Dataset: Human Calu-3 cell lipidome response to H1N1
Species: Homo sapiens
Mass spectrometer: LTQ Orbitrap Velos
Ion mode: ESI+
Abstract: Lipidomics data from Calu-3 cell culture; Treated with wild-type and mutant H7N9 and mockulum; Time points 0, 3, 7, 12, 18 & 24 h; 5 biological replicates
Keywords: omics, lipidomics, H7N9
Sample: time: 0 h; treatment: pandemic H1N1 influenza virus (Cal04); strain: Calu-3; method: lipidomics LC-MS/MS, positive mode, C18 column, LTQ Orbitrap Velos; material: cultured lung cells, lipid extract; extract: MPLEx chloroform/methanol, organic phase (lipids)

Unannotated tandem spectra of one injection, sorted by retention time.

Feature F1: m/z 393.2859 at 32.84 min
95.084 = 67; 109.100 = 52; 149.021 = 999; 150.025 = 900; 151.026 = 415; 155.008 = 96; 167.031 = 53; 168.035 = 68
337.019 = 49; 393.289 = 211

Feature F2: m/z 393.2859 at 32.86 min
113.131 = 258; 114.073 = 191; 148.960 = 598; 149.932 = 583; 150.932 = 320; 167.958 = 158; 262.010 = 163; 263.046 = 223
280.107 = 673; 281.110 = 999

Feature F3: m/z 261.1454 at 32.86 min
149.130 = 845; 212.211 = 548; 243.171 = 999; 243.208 = 711

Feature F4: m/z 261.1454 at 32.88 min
147.171 = 108; 148.979 = 98; 173.047 = 156; 203.035 = 219; 216.257 = 101; 219.211 = 96; 219.913 = 99; 220.981 = 98
243.194 = 999; 244.177 = 190

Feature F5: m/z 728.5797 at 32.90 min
97.100 = 77; 111.115 = 46; 117.089 = 117; 133.084 = 999; 146.980 = 83; 177.110 = 235; 184.071 = 378; 219.172 = 90
337.271 = 57; 339.284 = 203

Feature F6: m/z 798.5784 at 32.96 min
184.166 = 119; 208.068 = 118; 591.617 = 999; 613.602 = 70; 711.660 = 88; 713.439 = 52; 739.689 = 356; 762.592 = 55
780.700 = 135; 781.570 = 128

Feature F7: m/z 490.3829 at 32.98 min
378.249 = 86; 391.343 = 999; 405.209 = 132; 430.193 = 84; 432.233 = 99; 462.245 = 127; 471.426 = 124; 472.507 = 326
473.404 = 431; 481.321 = 121

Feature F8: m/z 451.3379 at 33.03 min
245.071 = 322; 365.999 = 324; 391.127 = 259; 392.674 = 224; 395.126 = 494; 410.115 = 229; 415.301 = 363; 433.241 = 999
434.295 = 322; 435.034 = 245

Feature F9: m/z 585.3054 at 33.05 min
194.964 = 999; 371.223 = 130; 372.304 = 85; 413.406 = 212; 525.302 = 88; 526.406 = 66; 566.750 = 133; 567.406 = 311
568.406 = 209; 585.299 = 178

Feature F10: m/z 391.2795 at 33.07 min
71.078 = 62; 113.065 = 245; 148.964 = 836; 166.959 = 168; 261.025 = 225; 279.101 = 999

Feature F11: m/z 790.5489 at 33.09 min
572.138 = 53; 605.539 = 999; 676.629 = 57; 731.576 = 217; 740.818 = 54; 754.796 = 65; 755.473 = 74; 772.619 = 82
773.603 = 90; 782.108 = 115

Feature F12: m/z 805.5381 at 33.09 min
133.084 = 208; 169.143 = 58; 184.070 = 999; 185.074 = 206; 190.861 = 58; 310.045 = 66; 529.253 = 56; 660.662 = 62
714.149 = 61; 767.897 = 63

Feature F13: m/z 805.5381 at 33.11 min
183.981 = 121; 413.394 = 278; 414.323 = 305; 606.696 = 200; 619.514 = 136; 620.592 = 954; 662.605 = 333; 746.635 = 119
787.567 = 519; 788.686 = 999

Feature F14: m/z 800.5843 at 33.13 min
184.070 = 957; 395.254 = 259; 593.606 = 898; 676.114 = 247; 713.694 = 463; 715.297 = 352; 740.484 = 589; 741.303 = 478
742.609 = 308; 782.582 = 999

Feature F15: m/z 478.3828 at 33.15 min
371.178 = 83; 391.396 = 155; 393.019 = 105; 401.327 = 84; 418.215 = 203; 443.334 = 175; 448.306 = 75; 460.294 = 367
461.365 = 999; 469.874 = 81

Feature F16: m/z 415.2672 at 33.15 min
171.003 = 46; 172.006 = 25; 189.013 = 77; 190.017 = 49; 191.017 = 16; 301.137 = 178; 302.140 = 438; 303.143 = 186
415.266 = 999

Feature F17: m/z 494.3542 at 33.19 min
155.008 = 44; 322.342 = 999; 340.353 = 406; 420.318 = 118; 476.343 = 197; 494.353 = 182

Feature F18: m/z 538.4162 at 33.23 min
104.106 = 999; 124.998 = 46; 167.977 = 39; 184.071 = 217; 538.414 = 389

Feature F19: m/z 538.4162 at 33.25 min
168.041 = 55; 281.115 = 106; 282.003 = 70; 283.085 = 128; 478.352 = 45; 479.243 = 61; 505.167 = 367; 520.509 = 314
521.155 = 999; 522.200 = 109

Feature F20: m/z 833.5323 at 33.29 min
355.081 = 144; 356.123 = 107; 552.463 = 221; 648.499 = 180; 686.165 = 133; 704.327 = 999; 746.627 = 805; 760.356 = 342
770.618 = 368; 816.449 = 148

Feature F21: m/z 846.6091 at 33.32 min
562.313 = 70; 564.289 = 67; 660.836 = 81; 661.712 = 999; 759.555 = 62; 772.827 = 27; 787.071 = 53; 787.710 = 108
828.651 = 225; 829.793 = 45

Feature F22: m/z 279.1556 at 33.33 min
95.084 = 141; 123.928 = 85; 149.021 = 999; 200.027 = 63; 244.108 = 74; 261.216 = 112

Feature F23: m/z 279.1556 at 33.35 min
137.007 = 55; 149.061 = 404; 167.063 = 999; 205.113 = 845; 223.134 = 51; 233.177 = 55; 234.130 = 67; 243.235 = 75
251.161 = 54; 261.261 = 390

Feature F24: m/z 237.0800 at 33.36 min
116.967 = 784; 134.977 = 103; 152.987 = 27; 195.033 = 999; 237.080 = 67

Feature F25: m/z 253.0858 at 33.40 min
108.925 = 822; 116.967 = 551; 126.935 = 128; 132.961 = 250; 150.954 = 142; 168.982 = 999; 193.000 = 151; 195.034 = 331
229.921 = 663; 239.915 = 175

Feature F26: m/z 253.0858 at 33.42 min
59.054 = 228; 151.122 = 57; 174.975 = 89; 192.939 = 459; 194.972 = 694; 197.053 = 102; 207.168 = 96; 210.916 = 741
217.163 = 153; 235.238 = 999

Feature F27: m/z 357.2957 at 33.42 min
115.037 = 281; 209.911 = 26; 227.922 = 163; 237.916 = 28; 267.964 = 350; 287.002 = 53; 298.842 = 60; 316.854 = 999
317.858 = 56; 326.849 = 254

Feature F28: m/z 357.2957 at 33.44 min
113.134 = 54; 115.036 = 450; 133.065 = 241; 227.069 = 277; 245.102 = 999; 265.289 = 50; 297.175 = 46; 339.297 = 217
340.293 = 95; 348.788 = 105

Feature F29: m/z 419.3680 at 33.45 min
93.054 = 276; 97.100 = 117; 101.059 = 368; 115.074 = 366; 119.069 = 247; 131.069 = 999; 133.084 = 532; 149.021 = 487
149.079 = 910; 167.089 = 385

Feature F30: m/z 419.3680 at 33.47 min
127.075 = 150; 131.012 = 295; 149.009 = 484; 167.051 = 405; 275.096 = 280; 309.340 = 308; 327.329 = 591; 345.357 = 112
383.267 = 110; 401.330 = 999
